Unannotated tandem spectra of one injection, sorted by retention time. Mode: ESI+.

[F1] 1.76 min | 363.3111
89.061 26
133.084 14
177.107 11
192.049 9
195.121 100
251.051 42
280.181 19
280.207 14
303.217 48
303.236 21

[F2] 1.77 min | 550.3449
119.086 13
184.072 50
237.161 6
309.132 5
413.193 4
437.188 4
438.197 20
491.232 4
533.288 37
550.347 100

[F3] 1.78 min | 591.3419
59.063 7
403.362 6
435.168 7
463.342 8
492.235 10
494.418 9
511.443 8
531.344 11
573.444 15
591.343 100

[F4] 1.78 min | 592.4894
277.215 17
279.233 58
461.363 12
473.260 7
532.337 29
539.440 9
557.456 100
574.447 9
575.437 8
575.472 18

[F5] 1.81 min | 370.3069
59.063 58
88.110 5
133.064 10
173.129 6
203.113 5
335.294 24
353.226 6
353.256 6
353.301 26
370.306 100

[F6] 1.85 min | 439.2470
135.080 2
319.194 100
379.216 14
422.353 2
439.247 28

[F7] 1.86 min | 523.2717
59.063 22
86.095 6
104.106 18
105.110 6
125.002 7
184.073 83
185.076 22
505.347 58
505.411 9
523.272 100

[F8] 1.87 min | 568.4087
104.108 2
184.073 13
492.345 6
510.354 100
568.408 14

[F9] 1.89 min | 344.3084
58.068 3
59.063 3
98.985 2
174.991 2
215.027 1
251.000 1
268.299 14
327.007 3
327.078 15
344.308 100

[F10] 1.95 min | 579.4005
59.062 38
88.114 20
89.117 23
119.084 20
147.114 18
534.292 82
547.803 19
561.475 29
561.498 27
579.395 100

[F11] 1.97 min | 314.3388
58.067 3
91.057 3
150.027 4
268.261 11
268.300 16
270.313 10
296.261 7
297.248 7
297.282 8
314.341 100

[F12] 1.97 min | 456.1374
299.028 10
340.207 3
340.711 3
359.042 8
369.062 4
399.076 89
415.106 64
433.118 7
433.134 2
456.133 100

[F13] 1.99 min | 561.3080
59.062 12
281.177 3
473.260 1
532.328 2
561.306 100

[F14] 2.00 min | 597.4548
88.112 3
184.072 8
492.342 6
510.356 100
537.284 3
561.467 2
579.437 2
579.488 2
597.449 74

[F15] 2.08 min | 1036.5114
119.086 4
397.200 7
411.179 4
531.273 100
548.299 44
1036.510 28

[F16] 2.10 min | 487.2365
133.044 2
149.036 1
151.053 5
217.098 9
235.111 21
281.070 20
427.210 2
431.165 2
443.317 2
487.236 100

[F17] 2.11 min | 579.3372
88.115 3
119.085 7
120.089 6
237.160 3
263.122 2
301.206 4
533.262 2
534.289 37
561.489 5
579.339 100

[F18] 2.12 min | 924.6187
195.123 26
377.326 54
394.353 100
531.271 5
924.615 16

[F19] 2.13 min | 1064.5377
397.204 2
531.273 19
576.329 100
1064.539 15

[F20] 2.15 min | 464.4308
88.113 74
171.137 100
292.300 78
310.311 59
383.342 14
404.270 24
411.324 15
446.301 63
447.338 30
464.431 93

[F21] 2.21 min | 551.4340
119.085 5
120.090 2
295.194 100
313.205 3
534.285 24
551.433 89

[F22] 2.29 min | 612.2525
279.233 6
391.357 5
405.373 5
435.350 9
525.375 3
554.255 3
559.471 25
577.484 42
595.495 33
612.250 100

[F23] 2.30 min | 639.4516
279.237 2
361.227 2
524.359 3
552.250 7
566.263 2
576.465 2
579.394 2
621.446 1
622.315 9
639.456 100

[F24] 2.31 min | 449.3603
59.064 7
59.076 1
346.311 2
366.178 3
389.260 4
391.354 1
391.368 2
413.339 11
431.343 6
449.361 100

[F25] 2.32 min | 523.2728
59.063 12
123.117 2
235.147 3
403.210 13
403.223 20
463.215 6
505.420 9
505.452 5
506.379 5
523.272 100

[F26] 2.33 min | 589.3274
59.063 13
531.269 1
587.557 1
589.327 100

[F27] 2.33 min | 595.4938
279.232 8
391.355 17
405.372 13
435.346 17
541.463 5
559.468 43
560.472 17
577.477 100
578.487 7
595.489 52

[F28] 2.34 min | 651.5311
59.062 10
184.072 13
185.078 2
369.145 2
591.393 3
613.407 2
634.331 3
634.361 2
634.393 2
651.530 100

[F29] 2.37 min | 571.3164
59.064 6
385.201 3
451.302 2
455.141 3
511.193 4
511.306 5
536.150 2
553.411 3
553.475 3
571.318 100

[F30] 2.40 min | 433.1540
119.084 5
223.053 9
244.995 5
279.116 5
321.028 10
335.168 6
377.087 14
416.217 16
416.263 7
433.152 100

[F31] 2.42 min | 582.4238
104.107 2
184.073 10
300.289 11
506.361 6
524.371 100
582.424 13

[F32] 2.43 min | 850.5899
465.235 14
487.279 11
546.353 57
553.254 1
568.333 6
850.587 100

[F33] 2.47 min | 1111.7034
473.280 2
473.362 4
475.260 2
475.371 8
487.281 6
545.341 2
546.351 100
617.494 4
659.286 8
660.286 3

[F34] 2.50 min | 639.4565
394.087 4
395.088 4
470.124 3
471.125 4
526.186 11
527.185 22
582.248 22
583.247 100
622.313 12
639.454 34

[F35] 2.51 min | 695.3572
59.063 16
581.246 1
637.310 3
695.359 100

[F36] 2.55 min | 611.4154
279.235 13
280.235 5
524.358 3
530.464 4
553.256 3
576.461 16
576.484 6
593.472 3
594.475 18
611.411 100

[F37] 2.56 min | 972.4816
581.241 15
637.304 100
638.310 9
654.331 29
655.335 2
972.479 21

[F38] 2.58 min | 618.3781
88.113 41
119.086 2
337.235 1
338.236 2
339.249 3
340.253 3
531.275 4
600.448 1
601.370 1
618.375 100

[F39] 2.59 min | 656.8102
525.180 9
581.241 39
582.249 10
583.249 35
584.249 8
637.304 100
639.310 94
640.309 28
654.331 13
656.807 26

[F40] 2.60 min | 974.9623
581.240 16
637.304 100
638.305 16
639.307 6
640.304 4
654.331 19
655.338 4
659.286 73
660.294 8
974.955 55

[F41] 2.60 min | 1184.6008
119.085 3
397.200 5
411.181 3
531.273 100
548.300 10
637.305 8
654.333 3
1184.597 40

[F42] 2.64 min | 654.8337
337.023 5
393.086 5
469.118 3
525.179 15
526.183 6
581.242 52
582.246 27
637.304 100
638.308 85
654.832 2

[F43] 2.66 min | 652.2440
184.073 5
579.217 4
589.384 2
635.122 2
635.288 100

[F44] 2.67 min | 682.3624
525.180 3
581.242 12
619.426 1
637.303 23
682.362 100

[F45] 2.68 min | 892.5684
256.264 42
256.299 100
553.253 3
637.303 3

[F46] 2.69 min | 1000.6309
151.097 46
347.316 50
364.193 3
364.342 100
654.327 3
659.279 11
710.389 2
940.657 3
940.675 4
1000.644 39

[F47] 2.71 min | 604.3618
74.098 22
119.086 5
133.064 1
263.125 1
307.123 1
397.202 2
411.185 1
440.167 2
531.272 20
604.363 100

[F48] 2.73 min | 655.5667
525.181 2
526.182 6
581.244 5
582.246 33
638.308 100
655.561 7

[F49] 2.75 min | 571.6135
286.310 100
291.201 3
500.436 3
511.322 2
554.355 3
571.612 84

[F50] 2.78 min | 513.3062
59.062 100
133.083 26
240.232 25
286.308 60
327.198 26
328.198 33
393.258 29
453.285 31
496.397 24
504.871 42

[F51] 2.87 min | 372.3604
59.063 58
88.113 15
289.119 12
314.292 16
327.075 9
337.348 15
355.108 68
355.184 15
356.062 16
372.357 100

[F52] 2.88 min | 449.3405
59.061 49
281.165 15
366.224 4
403.356 15
414.334 8
449.334 100

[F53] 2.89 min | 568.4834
279.228 9
399.350 10
415.364 8
417.374 14
497.435 10
505.433 8
515.441 26
533.457 100
551.466 47
568.485 57

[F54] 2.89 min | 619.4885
88.113 6
89.116 1
339.250 11
532.281 1
619.490 100

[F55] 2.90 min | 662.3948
88.114 13
132.108 2
132.138 2
184.076 3
344.312 2
520.262 3
552.255 4
618.193 1
660.281 2
662.396 100

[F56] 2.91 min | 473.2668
59.064 21
88.112 28
413.255 11
413.272 8
455.358 2
473.263 100

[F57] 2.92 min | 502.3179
88.114 45
165.087 7
171.119 8
173.131 5
183.119 16
351.190 21
351.213 4
370.365 13
442.278 5
502.319 100

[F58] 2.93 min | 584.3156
107.054 4
159.079 16
231.079 5
357.067 3
483.181 8
483.209 8
539.251 55
567.398 4
567.458 11
584.309 100

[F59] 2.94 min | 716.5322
199.133 5
227.128 9
255.158 11
425.251 37
443.262 36
483.367 21
511.399 17
681.491 60
699.502 23
716.522 100

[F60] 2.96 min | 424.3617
88.113 7
89.062 21
133.089 25
151.097 13
237.155 13
239.147 100
325.280 24
357.262 6
407.331 71
407.360 35

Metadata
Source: Homo sapiens
Method: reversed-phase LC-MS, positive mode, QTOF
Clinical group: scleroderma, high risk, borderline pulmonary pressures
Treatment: rest
Material: plasma
Title: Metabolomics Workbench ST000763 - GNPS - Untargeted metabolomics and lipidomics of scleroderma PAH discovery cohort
